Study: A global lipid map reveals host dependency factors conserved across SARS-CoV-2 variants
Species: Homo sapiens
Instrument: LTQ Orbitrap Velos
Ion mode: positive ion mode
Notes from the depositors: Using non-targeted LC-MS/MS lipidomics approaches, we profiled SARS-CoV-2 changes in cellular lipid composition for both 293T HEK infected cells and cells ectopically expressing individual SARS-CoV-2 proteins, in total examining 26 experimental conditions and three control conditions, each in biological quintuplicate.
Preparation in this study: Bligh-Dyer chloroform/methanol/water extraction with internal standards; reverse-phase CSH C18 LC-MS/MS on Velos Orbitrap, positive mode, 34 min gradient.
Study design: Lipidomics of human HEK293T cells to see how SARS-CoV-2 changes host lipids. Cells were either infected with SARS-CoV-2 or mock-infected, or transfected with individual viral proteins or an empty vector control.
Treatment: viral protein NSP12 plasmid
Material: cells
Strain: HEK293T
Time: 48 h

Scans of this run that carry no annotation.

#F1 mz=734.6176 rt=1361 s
>30% | 593.6153
5-30% | 184.0862 / 555.5170 / 636.6237
<5% | 537.6264

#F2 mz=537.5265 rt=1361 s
>30% | 281.2739
5-30% | 99.1138 / 113.1522 / 155.1804 / 169.1178 / 183.2269 / 225.1624 / 239.2509 / 263.3297 / 297.2758 / 299.3262 / 309.3117 / 519.3941 / 520.2379
<5% | 123.1259 / 257.2032

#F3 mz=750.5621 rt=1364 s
>30% | 184.0742
5-30% | 120.9666 / 164.0091 / 185.0779 / 186.0790 / 587.5404 / 609.5237 / 707.5008
<5% | 146.9829

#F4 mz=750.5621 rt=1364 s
>30% | 184.0126 / 707.4910
5-30% | 185.0489 / 364.2489 / 587.5060 / 604.6887 / 609.6235 / 625.5223 / 626.5635 / 627.5066
<5% | 414.2909 / 732.5936

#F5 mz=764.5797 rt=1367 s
>30% | 262.2544
5-30% | 120.9668 / 164.0092 / 184.0743 / 250.2543 / 264.2699 / 279.2698 / 280.2652 / 601.5598 / 623.5403 / 721.5178
<5% | 481.2713 / 586.5952

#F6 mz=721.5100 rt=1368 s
>30% | 184.0743
5-30% | 185.0778
<5% | 120.9672 / 721.5009

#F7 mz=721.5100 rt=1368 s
>30% | 184.0573 / 580.5873 / 601.5853 / 623.6057
5-30% | 185.0976 / 279.3352 / 467.3314 / 481.2609 / 578.6445 / 579.5607 / 583.7164 / 597.5377 / 661.4731 / 702.6104 / 703.6517

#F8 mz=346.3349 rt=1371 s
>30% | 135.0889 / 254.2940 / 272.3050
5-30% | 79.1024 / 81.1103 / 95.0857 / 96.0487 / 98.0743 / 107.0933 / 121.0739 / 136.1120 / 149.1215 / 150.0962 / 158.1823 / 172.2020 / 253.2938 / 271.3296
<5% | 100.1315 / 125.1394 / 137.1745

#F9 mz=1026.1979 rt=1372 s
>30% | 994.0291
5-30% | 906.1186 / 992.9053 / 1010.0330
<5% | 905.1639

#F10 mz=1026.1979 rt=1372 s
>30% | 993.0333
5-30% | 905.0920 / 991.7748 / 1009.1646
<5% | 744.5770

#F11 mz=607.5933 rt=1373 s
>30% | 495.2680 / 551.3318
5-30% | 439.2045
<5% | 159.8899 / 324.0304 / 521.7542

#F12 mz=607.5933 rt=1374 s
>30% | 300.2916 / 347.3868 / 551.3447 / 572.6259 / 590.6425
5-30% | 299.2667 / 301.3278 / 346.4045 / 348.3725 / 495.4016 / 571.6369 / 589.6431
<5% | 552.0006

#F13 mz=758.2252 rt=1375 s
>30% | 149.0457 / 281.0525 / 299.0633 / 355.0717 / 359.0302 / 415.0387
5-30% | 91.0578 / 167.0563 / 184.0743 / 221.0855 / 225.0441 / 239.0963 / 285.0112 / 341.0194 / 344.9780 / 429.0909 / 475.0060
<5% | 503.1099

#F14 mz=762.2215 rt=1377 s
>30% | 149.0455 / 167.0563 / 184.0742 / 225.0439 / 239.0963 / 283.0503 / 299.0630 / 300.0641 / 301.0607 / 357.0695 / 359.0313 / 360.0306 / 361.0277 / 362.0286 / 417.0367
5-30% | 91.0578 / 151.0423 / 169.0532 / 221.0855 / 223.0816 / 227.0409 / 240.0971 / 241.0933 / 281.0523 / 282.0533 / 302.0612 / 303.0583 / 343.0168 / 346.9755 / 355.0715 / 356.0725 / 363.0259 / 416.0388 / 418.0371 / 419.0347 / 431.0885

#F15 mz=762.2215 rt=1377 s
>30% | 281.0748 / 282.0770 / 283.0959 / 431.1351 / 505.1658 / 506.1537 / 507.1264
5-30% | 221.0834 / 223.1268 / 284.0912 / 285.0989 / 341.0707 / 342.0549 / 343.0104 / 344.0044 / 345.0708 / 356.1153 / 357.1020 / 358.1645 / 359.1132 / 417.0809 / 418.1453 / 419.0531 / 429.1875 / 430.1091 / 432.1241 / 433.1351 / 503.1436 / 504.1833 / 638.6718 / 745.0760
<5% | 222.0865 / 298.9970 / 355.1798

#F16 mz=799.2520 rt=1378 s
>30% | 184.0645 / 657.6141 / 739.6133
5-30% | 621.6542 / 658.6691 / 738.7382 / 740.5774
<5% | 185.0380 / 532.5231

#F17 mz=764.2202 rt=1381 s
>30% | 149.0457 / 151.0419 / 167.0564 / 184.0739 / 283.0488 / 299.0627 / 300.0629 / 301.0608 / 302.0615 / 303.0580 / 357.0694 / 359.0672 / 361.0273 / 362.0281 / 363.0251 / 419.0359
5-30% | 91.0577 / 120.9664 / 146.9825 / 150.0452 / 164.0095 / 168.0560 / 169.0522 / 221.0856 / 223.0828 / 225.0432 / 227.0403 / 241.0931 / 282.0531 / 287.0097 / 348.9742 / 358.0706 / 417.0351 / 418.0379 / 420.0316 / 721.5112

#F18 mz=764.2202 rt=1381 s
>30% | 282.1345 / 283.0247 / 283.9980 / 285.0739 / 431.1575 / 432.1600 / 433.1528 / 505.2328 / 506.1567 / 507.0958 / 508.2062 / 509.2056 / 617.6519 / 639.6501 / 721.5118
5-30% | 184.0404 / 221.1289 / 223.0056 / 267.0702 / 281.1340 / 286.1837 / 343.1586 / 344.1319 / 345.0627 / 357.1067 / 358.1073 / 359.0766 / 417.2103 / 418.1354 / 419.0129 / 434.1545 / 435.1539 / 504.3531 / 618.6195 / 623.6072 / 640.6730

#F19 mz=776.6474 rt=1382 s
>30% | 184.0161 / 733.4997
5-30% | 185.0247 / 186.0036 / 635.6246
<5% | 414.3348

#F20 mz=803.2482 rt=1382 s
>30% | 184.1014 / 759.5328
5-30% | 185.0825 / 186.1418 / 414.4343 / 661.7167 / 679.7376 / 760.5697

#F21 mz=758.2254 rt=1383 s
>30% | 149.0458 / 281.0528 / 299.0637 / 355.0721 / 359.0306 / 415.0392
5-30% | 91.0579 / 167.0565 / 221.0857 / 225.0444 / 239.0965 / 285.0113 / 341.0199 / 344.9784 / 429.0909 / 475.0057
<5% | 503.1104

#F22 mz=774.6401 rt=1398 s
>30% | 184.0616 / 774.6358
5-30% | 731.6210

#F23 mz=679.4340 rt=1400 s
>30% | 567.3105 / 622.5612 / 623.3834 / 662.4709
5-30% | 511.3069 / 566.6702 / 661.3779

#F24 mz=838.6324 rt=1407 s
>30% | 146.9824 / 633.5842 / 655.5631
5-30% | 653.6068 / 654.6096 / 778.6026 / 779.5573 / 838.6333

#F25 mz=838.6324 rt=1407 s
>30% | 778.6618 / 779.7913
5-30% | 655.6088 / 777.6026

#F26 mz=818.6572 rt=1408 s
>30% | 184.0344
5-30% | 185.0028 / 280.9965 / 355.0140
<5% | 186.0166 / 503.0511

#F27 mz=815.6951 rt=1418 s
>30% | 184.0294 / 815.6961
5-30% | 185.0294 / 796.6896 / 797.7134
<5% | 186.0309

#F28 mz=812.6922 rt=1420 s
>30% | 184.0742 / 207.9990
5-30% | 120.9665 / 146.9825 / 264.2699 / 265.2726 / 605.5559 / 607.5623 / 753.5709
<5% | 308.8873 / 627.7765

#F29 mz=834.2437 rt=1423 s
>30% | 149.0457 / 167.0564 / 221.0856 / 225.0443 / 239.0965 / 285.0111 / 299.0634 / 301.0607 / 355.0717 / 356.0727 / 357.0699 / 359.0302
5-30% | 150.0452 / 222.0860 / 223.0820 / 226.0449 / 227.0413 / 240.0971 / 241.0927 / 281.0525 / 282.0530 / 283.0495 / 286.0118 / 287.0089 / 300.0640 / 341.0186 / 344.9777 / 346.9772 / 360.0306 / 361.0283 / 415.0390 / 416.0399 / 417.0372 / 418.9971 / 420.9947 / 431.0884

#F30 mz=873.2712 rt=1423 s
>30% | 731.6276 / 732.6883 / 813.7973 / 829.7446 / 830.6754
5-30% | 687.8168 / 749.6245 / 750.7856 / 788.7413 / 790.6288 / 791.7216 / 812.5827 / 814.7585 / 815.9867 / 829.0326 / 837.5604 / 854.8004
<5% | 506.2827 / 798.9065

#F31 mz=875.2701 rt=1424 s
>30% | 733.8127 / 815.1374 / 815.8250 / 831.6827
5-30% | 184.1843 / 284.2418 / 551.1146 / 689.8210 / 690.9023 / 711.7979 / 732.2606 / 757.5663 / 786.6776 / 789.7968 / 816.7425 / 829.8788 / 856.9085 / 857.5944 / 858.6857
<5% | 577.8234 / 795.6074 / 832.4653

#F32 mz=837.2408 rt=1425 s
>30% | 149.0458 / 167.0567 / 221.0856 / 239.0965 / 299.0634 / 300.0643 / 301.0615 / 355.0721 / 356.0727 / 357.0696 / 358.0700 / 359.0695 / 361.0289 / 653.6080
5-30% | 93.0212 / 146.9827 / 151.0424 / 222.0864 / 223.0818 / 225.0441 / 227.0411 / 240.0979 / 241.0939 / 283.0504 / 285.0125 / 287.0074 / 302.0616 / 346.9777 / 359.0310 / 360.0318 / 362.0290 / 417.0380 / 418.0367 / 654.6174 / 777.5980 / 778.6083

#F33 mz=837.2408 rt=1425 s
>30% | 355.1209 / 356.1227 / 357.1191 / 358.0822 / 359.0788 / 777.7419 / 778.6956
5-30% | 267.0161 / 269.0664 / 281.2019 / 282.1383 / 283.0419 / 284.0361 / 344.0507 / 360.1718 / 430.2306 / 431.1432 / 432.1112 / 433.1465 / 505.2148 / 506.1179 / 507.1094 / 508.2217 / 580.2836 / 776.8342
<5% | 268.0674 / 270.0169 / 343.0435 / 418.1050 / 504.0377 / 581.1858

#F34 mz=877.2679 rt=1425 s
>30% | 184.0472 / 735.8051 / 736.7073 / 818.6130 / 819.8565
5-30% | 461.0638 / 492.5081 / 499.2869 / 538.5775 / 541.5154 / 566.3452 / 571.6129 / 578.7021 / 592.4366 / 603.7551 / 612.3505 / 615.5934 / 672.6238 / 731.8279 / 737.6962 / 742.7147 / 750.7208 / 778.3983 / 789.7573 / 795.5067 / 811.7934 / 816.7565 / 817.7819 / 841.5325 / 847.6888 / 859.6614
<5% | 862.8979

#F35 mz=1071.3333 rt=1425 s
>30% | 281.0371 / 341.0074 / 341.9588 / 342.9693 / 355.0088 / 356.2212 / 357.0989 / 371.1516 / 373.1367 / 429.1287 / 430.1458 / 431.0361 / 445.0702 / 446.1243 / 447.1157 / 1014.8246
5-30% | 251.0367 / 266.9020 / 269.0603 / 282.1413 / 285.8420 / 325.1308 / 372.0647 / 503.1070 / 504.2230 / 520.1744 / 521.3245 / 719.5142 / 742.3546 / 747.5991 / 762.5704 / 789.6302 / 984.1301 / 989.5698 / 1053.5852 / 1054.6116

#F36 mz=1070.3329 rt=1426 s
>30% | 341.0174 / 355.0309 / 371.1436 / 429.0944 / 445.0081 / 1001.8310
5-30% | 251.2115 / 266.9494 / 268.9810 / 280.9533 / 324.9827 / 359.1337 / 415.1382 / 449.3234 / 503.0397 / 518.5532 / 519.2612 / 591.6639 / 593.2048 / 757.7521 / 767.5679 / 787.4739 / 788.6134 / 789.5648 / 806.7947 / 953.8682 / 982.1729 / 987.6949 / 988.6965 / 1002.6822 / 1010.4722 / 1011.7886 / 1051.6945 / 1052.7811
<5% | 265.0108 / 926.6596

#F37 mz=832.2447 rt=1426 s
>30% | 239.0964 / 299.0634 / 355.0719 / 359.0304
5-30% | 149.0458 / 167.0564 / 221.0856 / 225.0443 / 281.0527 / 285.0113 / 341.0194 / 344.9785 / 400.9863 / 415.0389 / 418.9974 / 429.0914

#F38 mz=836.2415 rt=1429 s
>30% | 149.0458 / 221.0854 / 239.0963 / 299.0635 / 301.0609 / 355.0718 / 356.0725 / 357.0692 / 358.0692 / 361.0286 / 652.6029
5-30% | 151.0421 / 167.0561 / 222.0863 / 223.0820 / 225.0441 / 226.0454 / 227.0409 / 240.0970 / 241.0934 / 281.0526 / 283.0516 / 285.0113 / 286.0115 / 287.0082 / 300.0640 / 302.0608 / 359.0299 / 359.0680 / 360.0309 / 362.0292 / 416.0371 / 417.0373 / 419.0404 / 653.6088 / 776.5953

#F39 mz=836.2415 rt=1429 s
>30% | 355.0706 / 356.0996 / 357.1022 / 358.1122 / 776.6452 / 777.6374
5-30% | 221.1696 / 267.0128 / 268.0844 / 269.0740 / 281.0885 / 282.1095 / 283.0493 / 284.0719 / 359.0840 / 430.2800 / 431.1802 / 433.1746 / 505.1868 / 506.1923 / 507.1882 / 581.1836
<5% | 223.1176 / 343.1218 / 432.2308 / 503.2823 / 579.1940

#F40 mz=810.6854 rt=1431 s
>30% | 146.9825 / 184.0745 / 262.2545 / 605.5439 / 627.5312 / 627.5900 / 751.5773
5-30% | 93.0697 / 120.9658 / 133.0868 / 164.0089 / 185.0770 / 207.9986 / 217.7993 / 264.2694 / 280.2649 / 291.2318 / 362.3228 / 418.3421 / 552.6438 / 626.5886 / 647.6028 / 669.5855 / 750.5767
<5% | 97.1016 / 124.8450 / 165.0914 / 194.0313 / 247.2063 / 248.7773 / 282.9456 / 406.2673 / 446.2059 / 464.7935 / 503.1447 / 504.0234
